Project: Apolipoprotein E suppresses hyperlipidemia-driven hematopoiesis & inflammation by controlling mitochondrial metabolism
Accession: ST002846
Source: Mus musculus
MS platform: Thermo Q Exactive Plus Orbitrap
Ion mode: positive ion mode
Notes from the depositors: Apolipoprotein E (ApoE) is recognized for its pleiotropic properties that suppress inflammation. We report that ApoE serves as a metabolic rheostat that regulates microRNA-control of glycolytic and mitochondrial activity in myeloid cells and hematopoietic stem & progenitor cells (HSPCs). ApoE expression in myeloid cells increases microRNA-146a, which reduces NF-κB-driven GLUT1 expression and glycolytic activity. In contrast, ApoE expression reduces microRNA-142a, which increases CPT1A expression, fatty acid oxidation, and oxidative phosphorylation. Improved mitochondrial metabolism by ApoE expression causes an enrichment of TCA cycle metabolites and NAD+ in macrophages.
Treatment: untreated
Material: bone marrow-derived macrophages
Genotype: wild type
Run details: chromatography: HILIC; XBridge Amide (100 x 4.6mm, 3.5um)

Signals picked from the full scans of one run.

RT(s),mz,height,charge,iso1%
259,324.201,7.8e4,-,-
261,215.128,1.1e6,-,-
261,226.180,5.8e5,-,-
261,290.160,2.7e5,-,-
261,268.103,1.7e5,-,-
261,255.063,1.5e5,-,-
261,151.112,1.5e5,-,-
261,197.094,1.5e5,-,-
261,223.169,1.2e5,-,-
261,85.051,1.1e5,-,-
261,220.118,8.8e4,-,-
261,180.102,7.6e4,-,-
261,86.060,7.4e4,-,-
263,218.139,1.0e6,-,-
263,74.096,7.6e5,-,-
263,245.194,2.5e5,-,-
263,290.196,2.4e5,-,-
263,241.143,2.1e5,-,-
263,155.106,1.9e5,-,-
263,171.101,1.3e5,-,-
263,244.154,1.1e5,-,-
263,125.939,8.8e4,-,-
263,113.071,8.5e4,-,-
263,330.227,8.0e4,-,-
263,184.097,7.5e4,-,-
263,200.164,7.3e4,-,-
264,186.058,1.5e6,-,-
264,267.145,1.3e6,1,12
264,107.967,3.4e5,-,-
264,239.068,3.3e5,-,-
264,141.913,2.5e5,-,-
264,234.133,2.4e5,-,-
264,72.081,2.3e5,-,-
264,414.269,2.2e5,-,-
264,410.821,1.8e5,-,-
264,300.216,1.4e5,-,-
264,146.081,1.3e5,-,-
264,102.091,1.3e5,-,-
264,131.081,1.2e5,-,-
264,221.081,9.4e4,-,-
264,239.089,8.7e4,-,-
264,123.060,8.2e4,-,-
264,258.206,8.1e4,-,-
266,326.217,3.8e5,-,-
266,387.180,3.0e5,-,-
266,282.191,3.0e5,-,-
266,148.993,2.7e5,-,-
266,370.243,2.5e5,-,-
266,187.999,2.3e5,-,-
266,238.165,2.2e5,-,-
266,212.164,1.5e5,-,-
266,225.112,1.4e5,-,-
266,216.131,1.4e5,-,-
266,243.099,1.2e5,-,-
266,192.944,1.0e5,-,-
266,242.864,9.1e4,-,-
266,210.134,9.1e4,-,-
266,194.139,7.2e4,-,-
268,325.843,3.5e5,-,-
268,106.086,2.1e5,-,-
268,341.817,1.7e5,-,-
268,188.958,1.6e5,-,-
268,83.058,1.3e5,-,-
268,188.092,1.2e5,-,-
268,142.086,9.0e4,-,-
268,208.118,8.8e4,-,-
268,327.841,8.3e4,-,-
268,340.233,7.5e4,-,-
268,272.170,7.2e4,-,-
269,136.062,4.0e5,-,-
269,255.159,3.0e5,-,-
269,259.165,1.9e5,-,-
269,218.175,1.8e5,-,-
269,69.045,1.6e5,-,-
269,179.107,1.6e5,-,-
269,150.128,1.5e5,-,-
269,280.175,1.4e5,-,-
269,100.112,1.2e5,-,-
269,219.142,9.4e4,-,-
271,239.175,1.8e6,1,18
271,404.206,8.8e5,-,-
271,260.149,4.5e5,-,-
271,240.866,4.4e5,-,-
271,104.071,3.8e5,-,-
271,266.105,3.6e5,-,-
271,97.076,1.7e5,-,-
271,243.123,1.7e5,-,-
271,310.222,1.7e5,-,-
271,137.096,1.6e5,-,-
271,199.133,1.3e5,-,-
271,387.193,1.3e5,-,-
271,394.847,1.3e5,-,-
271,199.096,1.2e5,-,-
271,226.890,1.1e5,-,-
271,216.123,9.4e4,-,-
271,297.131,9.3e4,-,-
271,286.165,8.6e4,-,-
271,66.034,8.4e4,-,-
271,134.081,7.8e4,-,-
271,173.100,7.6e4,-,-
